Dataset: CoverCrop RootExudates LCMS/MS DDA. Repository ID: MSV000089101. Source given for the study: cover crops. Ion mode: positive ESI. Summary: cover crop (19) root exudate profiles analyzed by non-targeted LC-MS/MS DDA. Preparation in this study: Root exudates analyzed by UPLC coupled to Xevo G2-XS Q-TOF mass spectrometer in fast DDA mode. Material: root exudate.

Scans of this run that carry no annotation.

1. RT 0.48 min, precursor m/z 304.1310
m/z	70.0658	116.0719	130.0962	112.0890	114.1051	158.0916	114.0532	175.1220	130.0524	223.1152	140.0814	115.0879	155.0920	143.0863	137.1116	200.0945	241.1419	114.0986	288.1694	257.1734	104.1108	304.1346
Abundance	100	87	56	53	45	33	33	28	27	27	25	25	22	20	19	19	17	17	17	15	15	15

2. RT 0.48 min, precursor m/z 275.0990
m/z	84.0435	130.0494	113.0714	95.0599	116.0704	170.0882	130.0954	70.0649	112.0867	114.0538	111.0436	158.0963	99.0328	154.1022	140.0828	152.0741	97.0823	120.0835	175.1005	130.0600	95.0191	84.0820
Abundance	100	71	58	45	42	37	36	35	32	31	26	23	23	22	21	21	20	19	17	16	16	15

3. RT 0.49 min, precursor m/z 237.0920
m/z	191.1195	122.0957	148.1125	192.1085	146.0946	192.0985	174.0901	149.1137	108.0811	175.1228	122.1055	146.0569	220.1041	131.0716	128.0503	79.0558	158.0938	192.1231	174.0999	134.0995	219.1158	123.0967
Abundance	100	83	46	34	28	23	21	17	16	15	15	10	10	10	8	7	7	6	6	6	6	6

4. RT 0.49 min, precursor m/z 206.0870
m/z	122.0965	121.0888	160.1116	145.0903	123.0989	120.0807	148.1089	146.0944	106.0655	188.1092	132.0830	148.1184	145.0822
Abundance	100	16	13	10	6	5	5	4	4	4	4	4	3

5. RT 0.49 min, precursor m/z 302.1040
m/z	128.0705	110.0636	239.1032	127.0840	84.0412	175.1181	130.0506	155.0842	110.0718	122.0568	84.0472	185.1098	73.0325	110.0569	284.1521	156.0706	143.0838	114.0550	112.0814	158.0939	213.0746	70.0663
Abundance	100	52	49	27	24	19	17	17	16	16	15	15	14	14	13	13	13	12	11	11	11	11

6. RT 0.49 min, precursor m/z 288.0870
m/z	104.1068	130.0509	84.0431	108.0443	175.1179	70.0651	116.0705	112.0863	84.0837	142.0494	114.0542	104.1152	158.0929	160.0707	86.0969	179.0744	130.0891	70.0691	142.0825	114.1066	271.1224	186.1094
Abundance	100	54	40	32	32	28	24	24	19	19	18	17	15	14	13	13	11	11	10	10	9	9

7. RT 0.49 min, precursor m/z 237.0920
m/z	122.0976	191.1184	148.1114	192.1060	146.0995	174.0905	158.0974	134.0972	108.0854	131.0725	220.1002	146.0577	136.0767	219.1063	175.1316	162.0926	121.0871	120.0828	128.0505	175.1197	146.0671	123.1003
Abundance	100	97	46	40	31	20	19	15	13	12	11	11	10	9	9	8	8	7	7	6	6	6

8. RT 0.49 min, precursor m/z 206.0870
m/z	122.0973	121.0896	145.0873	160.1140	123.0993	145.0957	146.0624	148.1146	146.0925	120.0817	132.0795	106.0642	107.0706	134.0984	161.0852	188.1066	131.0707	130.0667	132.0448
Abundance	100	20	10	8	7	7	7	6	6	6	5	5	5	5	4	4	4	4	4

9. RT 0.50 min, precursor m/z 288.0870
m/z	104.1093	130.0567	108.0440	156.0815	185.0837	151.0411	175.0836	142.0517	70.0632	114.0572	112.0829	130.0478	158.0940	242.0880	142.0910	229.1547	87.0600	181.1038	140.0537	86.0956	152.0743	165.0672
Abundance	100	24	23	16	14	13	13	12	12	12	11	10	10	10	10	10	10	9	9	8	8	8

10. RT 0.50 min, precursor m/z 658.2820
m/z	496.2433	497.2480
Abundance	100	18

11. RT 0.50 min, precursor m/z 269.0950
m/z	164.0713	138.0544	210.0773	70.0674	71.0510	112.0411	124.0786	124.0443	146.0587	118.0641	138.0662	127.0730	209.0872	166.1272	108.0824	96.0841	136.0604	95.0867	166.0921	70.0728	146.0733	182.0849
Abundance	100	48	34	21	19	16	13	10	9	8	7	7	7	6	6	6	5	5	5	5	5	5

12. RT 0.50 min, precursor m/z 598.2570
m/z	436.2248	265.0870	172.1448	437.2260	301.1527	187.0377	155.1181	198.1241
Abundance	100	28	21	16	15	5	3	3

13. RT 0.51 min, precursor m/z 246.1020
m/z	104.1062	104.1126	87.0373	200.1275	84.0831	126.0919	114.0522	87.0298	113.0665	182.1142	98.1005	124.0753	97.0678	84.0474	86.0987	200.1394	202.0691	99.1103	82.0682	122.0940	122.1015	72.0839
Abundance	100	45	39	32	30	30	27	25	24	23	21	20	18	18	18	17	17	15	13	13	13	13

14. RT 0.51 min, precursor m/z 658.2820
m/z	496.2433	497.2491	478.2368
Abundance	100	22	5

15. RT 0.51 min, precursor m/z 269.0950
m/z	164.0715	138.0522	138.0611	127.0720	210.0763	71.0490	209.0932	112.0415	108.0840	146.0598	166.0833	146.0684	124.0841	94.0305	70.0631	238.0780	118.0678	211.0777	166.0914	130.1036	148.0793	112.0952
Abundance	100	35	32	24	24	22	19	18	15	15	12	10	10	8	8	8	7	7	7	7	6	6

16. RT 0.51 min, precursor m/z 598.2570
m/z	436.2246	437.2260	265.0842	301.1537	172.1429	172.1525	187.0384	175.1285	198.1260	322.1609	155.1169
Abundance	100	18	18	15	9	8	5	4	4	4	3

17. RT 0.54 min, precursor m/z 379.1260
m/z	251.1019	215.0909	189.1146	181.0580	200.9669	119.0926	321.1211	132.1000	110.0696	160.0793	187.0238	130.0531	214.0394	301.0698	233.1346	183.0758	225.0878	251.1155	297.1787	115.0693	150.0937	159.0836
Abundance	100	97	81	77	64	61	61	59	58	58	58	56	56	53	52	48	48	44	44	42	42	41

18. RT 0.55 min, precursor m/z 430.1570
m/z	251.0954	299.0948	286.0763	124.0367	283.1178	175.0582	301.1493	181.0632	182.9846	253.0832	395.2542	170.0598	329.0984	332.9804	264.1020	286.0649	221.1403	191.0887	108.0453	169.1330	251.0717	269.1252
Abundance	100	59	31	25	17	16	16	14	14	14	14	13	12	11	11	11	10	10	10	9	9	9

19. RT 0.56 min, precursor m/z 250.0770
m/z	190.0873	122.0960	162.0900	134.0939	190.0990	146.0657	206.0888	162.0980	204.1011	186.1103	130.0526	164.0797	118.0692	204.1222	85.0263	164.0699	191.0834	191.0374	168.1071	98.1008	130.0926	232.1451
Abundance	100	78	46	23	19	17	15	14	14	11	11	10	9	7	7	7	7	7	6	5	5	5

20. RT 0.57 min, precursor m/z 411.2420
m/z	239.1165	352.1902	239.1260	283.1065	86.0976	195.1297	352.2097	353.1130	281.0841	166.1035	208.1211	127.0680	173.0177	121.0676	261.9951	279.8911	112.0856	353.2052	236.0425	280.1067	240.1132	249.1077
Abundance	100	29	24	22	20	20	18	14	12	12	12	11	10	10	10	10	9	9	9	9	8	8

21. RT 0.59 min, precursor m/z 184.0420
m/z	124.9999	98.9820	86.0986	125.0080	71.0739	80.0539	98.9909	86.0925	139.0879	149.0742	60.0822	80.9758	154.0840	85.0660	121.0843	104.1126	101.0145	82.9947	81.0480	135.0827	100.0096	152.0608
Abundance	100	79	44	27	24	17	17	9	8	8	8	7	7	7	7	6	6	6	5	5	5	4

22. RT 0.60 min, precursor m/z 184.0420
m/z	125.0008	98.9847	86.0983	71.0723	126.0045	80.9763	166.0559	122.1014	101.9515	139.0770	84.0793	93.0120	92.0444	93.0438	97.9655	60.0436	108.0855
Abundance	100	76	47	10	9	8	7	5	5	5	4	4	3	3	3	3	3

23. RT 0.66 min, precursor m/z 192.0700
m/z	131.0731	174.0959	122.0964	146.0978	145.0911	121.0881	106.0688	123.1007	146.0889	120.0820	145.0763	132.0713	146.0665	123.1067	174.0870	115.0561	132.0834	65.0396	164.0711	77.0399	118.0634	176.0758
Abundance	100	29	17	17	16	13	11	9	9	8	8	8	7	7	6	6	6	5	5	5	5	5

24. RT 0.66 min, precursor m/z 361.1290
m/z	139.0753	127.0780	181.0633	127.0699	139.0865	159.1130	116.0741	215.1199	227.0661	175.1217	136.0666	142.0830	139.9902	129.0750	138.0597	143.1172	140.0746	267.0807	298.0988	146.9999	133.1029	168.9818
Abundance	100	40	20	20	18	17	15	13	12	12	11	11	10	9	9	9	9	9	9	8	8	8

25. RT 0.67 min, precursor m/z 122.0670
m/z	106.0658	107.0726	79.0542	77.0385	80.0492	120.0838	77.0452	107.0815	78.0399	81.0714	120.0773	120.0947	94.0629	53.0395	67.0470	95.0683	108.0809
Abundance	100	85	69	48	32	26	18	13	11	11	10	6	4	4	3	3	3

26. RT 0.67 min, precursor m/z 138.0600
m/z	94.0653	93.0501	93.0431	95.0701	95.0768	108.0810	91.0547	66.0346	121.0389	120.0812	96.0853	109.0897	92.0511	122.0569	77.0389	79.0539	91.0510	67.0571	81.0547	80.0524	82.0611	67.0523
Abundance	100	63	41	36	29	22	19	18	16	15	15	12	11	10	9	8	8	8	8	8	8	7

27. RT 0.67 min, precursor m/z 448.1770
m/z	377.1609	348.3159	85.0525	228.9651	175.1147	236.0801	273.9827	297.1273	343.1567	244.1538	258.0623	249.0620	371.1562	98.0622	218.0271	187.0791	335.1371	70.0675	287.9632	327.1553	224.0990	273.0403
Abundance	100	80	73	63	56	55	51	51	49	48	48	43	40	39	39	37	37	36	36	36	35	35

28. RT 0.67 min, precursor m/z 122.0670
m/z	106.0652	79.0544	107.0719	77.0397	120.0826	107.0800	80.0478	81.0710	80.0541	78.0358	103.0583	80.0620	94.0635	93.0608	67.0589	119.0796	78.0411	56.0541
Abundance	100	91	69	61	27	17	15	11	9	5	5	5	5	4	3	3	3	3

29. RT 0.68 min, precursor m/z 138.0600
m/z	94.0650	95.0728	108.0810	94.0720	93.0452	77.0378	110.0978	91.0560	95.0813	96.0788	93.0706	93.0522	92.0532	123.0668	77.0428	81.0560	82.0730	120.0788	121.0376	66.0374	123.0743	110.0887
Abundance	100	92	83	74	63	38	37	33	32	32	27	22	18	18	17	16	14	14	12	12	11	10

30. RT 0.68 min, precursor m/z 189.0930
m/z	84.0827	84.0479	116.0814	130.0498	83.0492	112.0743	135.0615	85.0814	111.0514	97.0285	56.0493	110.0704	101.0228	103.0625	143.0629	107.0578	129.9949	72.0745	139.9899	174.0856	55.0570	91.0560
Abundance	100	34	18	16	11	10	9	8	8	7	7	7	6	6	6	5	5	5	5	5	5	5

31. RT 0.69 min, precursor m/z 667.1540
m/z	363.0883	327.0710	363.1106	551.1634	559.1274	649.1597	364.0947	491.9733	328.0728	326.0712	211.0597	175.1247	379.1674	570.0885
Abundance	100	25	23	10	8	7	5	5	5	5	4	3	3	3

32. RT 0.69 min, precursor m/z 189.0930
m/z	84.0820	130.0504	84.0526	84.0473	98.0706	142.0000	84.0393	104.1086	70.0673	81.0425	144.0304	112.0818	86.0622	89.0371	101.0643	156.0640	126.0962	130.0392	144.1087	120.0408	129.0979	144.1358
Abundance	100	20	15	14	12	11	10	10	7	7	7	5	5	5	5	5	5	5	5	5	4	4

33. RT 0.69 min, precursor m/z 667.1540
m/z	363.0880	363.1067	327.0754	327.0633	560.1083	328.0863	465.0656	493.1331	581.1312	551.1685	603.2840	301.9356	582.2140	605.2386	175.1168	308.3857	363.9669	482.1826	649.1513	258.0979	408.0733	533.1364
Abundance	100	26	22	17	8	8	7	7	7	7	6	6	5	5	5	5	5	5	5	5	5	5

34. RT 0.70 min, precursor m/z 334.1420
m/z	70.0662	155.0968	112.0899	155.0892	251.1063	108.0541	130.0522	176.1202	205.1011	127.0404	149.1208	156.0926	84.0489	122.0660	109.0269	137.0276	291.1823	86.0569	123.0928	141.0902	116.0669	116.0738
Abundance	100	49	48	23	9	9	9	7	6	6	5	5	4	4	4	4	3	3	3	3	3	3

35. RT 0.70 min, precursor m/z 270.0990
m/z	70.0634	70.0706	130.0544	139.0693	112.0930	96.0855	212.0464	139.0530	112.0845	152.0609	114.0565	120.0835	160.0810	155.0857	165.0724	130.0446	124.0798	107.0459	164.0791	156.0813	139.9788	142.0549
Abundance	100	52	26	26	22	20	18	17	15	15	11	11	11	10	10	10	10	9	8	8	8	8

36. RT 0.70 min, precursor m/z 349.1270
m/z	313.1386	313.1526	243.0964	175.1167	214.1094	187.1096	114.0613	198.1061	196.0997	243.1068	153.0672	116.0736	70.0699	81.0369	102.0540	159.0797	267.1276	178.0898	148.0798	199.1050	131.0974	153.0474
Abundance	100	60	48	40	38	34	32	26	26	24	20	16	15	15	15	14	13	12	12	11	10	10

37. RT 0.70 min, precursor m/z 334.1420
m/z	70.0686	70.0638	112.0846	155.0917	112.0921	130.0987	251.1006	248.1755	238.0813	97.0250	128.0701	116.0688	173.0488	176.1220	143.0765	166.0379	138.0605	270.0294	294.8416	110.0584	130.0444	114.1048
Abundance	100	94	86	78	52	12	12	10	9	7	7	7	7	6	6	5	5	5	5	5	5	4

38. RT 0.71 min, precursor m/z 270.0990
m/z	70.0692	70.0621	84.0519	112.0903	189.0524	161.9918	130.0504	142.0594	106.0656	212.0525	127.0700	139.0827	110.0701	124.0770	166.1224	166.1297	178.0558	84.0877	139.0713	96.0832	112.0366	152.0701
Abundance	100	62	62	43	28	26	26	25	25	24	21	21	20	20	18	17	16	15	13	13	13	13

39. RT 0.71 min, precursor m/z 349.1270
m/z	313.1418	200.1525	114.0564	214.1071	175.1196	243.0996	81.0365	267.1331	196.0956	153.0681	70.0677	197.0952	235.0771	127.0407	314.1516	185.1054	229.0657	130.1006	176.1199	121.0872	206.0849	295.1316
Abundance	100	65	53	50	49	38	33	27	27	25	22	22	21	21	19	19	18	18	17	16	14	14

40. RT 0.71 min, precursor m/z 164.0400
m/z	91.0538	118.0648	117.0557	117.0627	103.0561	103.0631	77.0382	103.0492	119.0772	119.0702	117.0508	119.0541	116.0534	92.0623	120.0780	128.0542	146.0548	82.0206	150.0551	116.0470	131.0726	95.0533
Abundance	100	55	48	42	33	32	27	25	25	18	15	13	11	10	10	9	9	8	8	7	7	7

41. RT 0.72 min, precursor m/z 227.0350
m/z	135.0579	164.0764	181.0629	122.0040	84.0810	129.0676	109.0793	122.0626	83.0644	183.1548	70.0680	108.0868	136.0487	156.0953	84.0525	163.0491	84.0463	126.0144	110.0719	141.0039	123.0783	99.0540
Abundance	100	22	18	15	15	15	15	14	14	13	12	12	12	11	10	9	9	8	7	7	7	6

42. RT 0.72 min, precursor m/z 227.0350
m/z	135.0553	83.0593	169.1002	181.0677	83.0667	87.0453	116.0667	81.0760	84.0404	70.0632	109.0778	82.0369	163.0446	116.0737	164.0896	136.0749	146.0609	93.0398	209.1386	97.0285	98.1009	107.0533
Abundance	100	27	24	22	20	14	14	13	13	13	13	13	13	12	12	12	12	11	9	9	9	9

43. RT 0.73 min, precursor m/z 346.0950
m/z	214.0840	197.0553	197.0640	172.0219	173.1283	239.0747	130.0865	170.0596	128.1099	147.1144	137.0871	168.0851	173.1384	70.0678	84.0431	151.0536	130.0812	178.9635	138.0312	142.0510	278.0349	113.0332
Abundance	100	100	41	38	29	24	20	18	18	17	17	16	15	15	15	15	15	14	14	14	14	13

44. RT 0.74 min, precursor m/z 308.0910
m/z	180.0680	263.1010	87.0445	114.0941	175.1273	149.0769	145.0503	162.0635	191.1053	85.0288	146.0568	57.0382	152.0708	70.0728	247.1018	69.0357	248.1610	114.1010	249.1280	170.0865	114.0578	135.0458
Abundance	100	72	69	63	63	56	52	51	51	48	45	43	43	38	38	37	37	36	36	34	33	33

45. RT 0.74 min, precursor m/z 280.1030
m/z	216.1236	206.0845	150.0924	202.0487	198.1163	130.0491	84.0454	130.0888	154.0485	202.0569	120.0786	190.0853	235.1142	127.0470	127.0402	244.1176	114.0928	84.0774	72.0833	162.0857	201.0526	217.1300
Abundance	100	90	73	70	57	56	49	45	30	25	23	23	21	18	16	16	15	15	15	14	13	13

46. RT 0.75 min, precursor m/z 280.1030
m/z	216.1236	206.0816	150.0913	130.0529	202.0527	206.0909	201.0466	120.0805	244.1254	130.0869	162.0910	84.0417	198.1121	84.0818	112.0379	196.0947	102.0957	190.0885	122.0997	84.0930	217.1297	154.0921
Abundance	100	97	50	47	42	38	36	33	32	30	28	27	24	23	20	20	19	16	15	15	15	15

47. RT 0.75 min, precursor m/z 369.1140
m/z	104.1112	104.1044	184.0768	243.1615	86.0966	105.1134	272.1881	310.1128	212.1650	154.0202	130.0484	168.0041	353.1890	279.1508	350.9591	135.0550	172.0332	116.0737	156.0812	187.0776	241.1257	323.2234
Abundance	100	86	53	20	19	19	16	13	13	13	11	10	10	9	9	8	8	8	8	8	8	8

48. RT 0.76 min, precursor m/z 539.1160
m/z	281.0580	410.1027	281.0697	235.0561	411.1127	282.0558	410.0866	236.0672	411.0928	167.0357	260.0460	275.1319	282.0683	281.1706	306.1165	189.0501	351.8726	246.0662	373.1261	505.2108	175.1287	205.0659
Abundance	100	70	68	51	40	30	13	13	13	12	11	9	8	7	7	6	6	6	6	6	6	6

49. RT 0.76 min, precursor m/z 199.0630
m/z	139.0753	94.0736	127.0726	85.0485	101.0547	82.0586	114.0068	95.0691	120.0797	153.0896	138.1021	97.0486	140.0701	83.0866	137.0825	154.0930	129.0827	83.0654	129.0413	121.1033	136.0356	153.1007
Abundance	100	14	11	11	11	10	9	9	9	8	7	7	7	7	7	6	6	6	5	5	5	5

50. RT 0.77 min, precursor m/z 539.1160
m/z	281.0637	410.1057	282.0706	282.0598	235.0545	235.0635	411.1011	411.1170	236.0579	310.0406	392.9760	409.9944	193.0960	496.1667	205.0310	322.0884	377.0588	281.9548	306.0900	387.0869	495.1207	242.8694
Abundance	100	91	32	29	17	14	13	11	7	7	5	5	5	5	4	4	4	4	4	4	4	4

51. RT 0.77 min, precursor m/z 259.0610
m/z	135.0570	84.0448	213.0878	167.0810	130.0491	84.0815	129.0652	109.0388	83.0589	181.0596	107.0655	155.0457	109.0765	139.0493	181.0683	83.0647	93.0415	171.0812	125.0704	125.0789	131.0407	99.0094
Abundance	100	52	46	25	24	23	17	14	14	11	10	10	8	8	7	7	6	6	5	5	5	5

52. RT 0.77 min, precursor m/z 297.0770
m/z	136.0750	119.0473	91.0524	91.0586	119.0587	137.0791	130.0550	84.0483	91.0644	121.9919	130.0454	167.9966	252.0843	204.1098	261.1107	139.0981	277.1724	128.0719
Abundance	100	24	14	12	9	8	7	6	6	5	4	4	4	3	3	3	3	3

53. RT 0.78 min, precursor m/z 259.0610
m/z	84.0451	135.0563	130.0502	83.0607	213.0873	181.0608	167.0868	109.0463	139.0519	109.0367	129.0670	125.0719	107.0618	84.0806	84.0875	136.0441	93.0496	213.0996	163.0503	136.0677	102.0522	85.0438
Abundance	100	84	57	27	27	22	21	15	13	12	12	10	9	8	8	7	7	6	5	4	4	4

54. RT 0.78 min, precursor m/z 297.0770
m/z	136.0768	119.0489	91.0581	91.0510	167.9971	137.0757	120.0572	121.9921	167.9877	140.0010	147.0470	92.0590
Abundance	100	25	22	8	5	5	4	3	3	3	3	3

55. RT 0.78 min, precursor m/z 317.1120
m/z	143.1197	84.0782	130.0483	129.1058	84.0453	130.0979	120.0779	142.9929	147.1144	130.0836	103.0519	254.1501	123.0478	70.0703	257.1209	165.0233	227.0668	114.0577	167.0332	129.0992	168.0653	227.0817
Abundance	100	27	20	20	20	20	18	18	16	14	14	13	13	13	12	12	11	11	11	11	11	11

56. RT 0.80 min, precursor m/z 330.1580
m/z	155.0938	70.0650	112.0881	152.0720	233.1177	97.0650	155.1300	266.1323	114.1060	126.0483	147.0850	130.0508	184.1182	184.1255	238.1019	100.0801	198.1535	272.1155	84.0820	313.1705	208.0636	164.1218
Abundance	100	99	97	28	22	19	18	15	12	12	12	12	12	11	11	10	10	10	10	10	9	9

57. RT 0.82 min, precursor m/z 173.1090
m/z	114.0912	72.0817	113.1066	73.0884	113.1155	156.1122	70.0665	72.0462	115.0927	72.0521	96.0710	98.0658	97.0759	98.0599	131.0810	117.0596	91.0525
Abundance	100	52	37	10	8	8	7	7	6	4	4	4	4	3	3	3	3

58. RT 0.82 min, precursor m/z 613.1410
m/z	355.0732	231.0435	409.0900	355.0917	177.0343	235.0208	231.0545	356.0731	256.0960	596.1445	466.1118	485.1176	211.0207	130.0492	538.1335	484.1284	356.0902	225.0051	595.1388	386.9819	288.0658	539.1733
Abundance	100	64	34	30	25	23	16	16	15	15	14	14	13	13	12	11	11	11	9	9	8	7

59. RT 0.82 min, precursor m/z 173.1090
m/z	114.0905	72.0818	114.0969	113.1084	113.1171	72.0443	115.0934	84.0903	97.0767	60.0467	128.0468	83.0633	60.0538	114.0261	97.0843	70.0675	71.0691	156.1147	91.0515	102.0365	70.0616	86.0605
Abundance	100	56	48	38	12	11	8	8	8	8	8	6	5	5	5	4	4	4	4	4	3	3

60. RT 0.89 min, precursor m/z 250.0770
m/z	190.0836	162.0903	122.0978	190.0993	174.0794	204.0948	130.0482	164.0982	146.1008	110.0743	131.0707	135.1039	160.0463	206.0768	91.0554	205.1341	104.1128	85.0283	107.0711	126.0437	162.9639	178.1306
Abundance	100	49	35	31	29	27	19	15	14	13	11	10	10	10	10	9	9	8	8	8	8	8
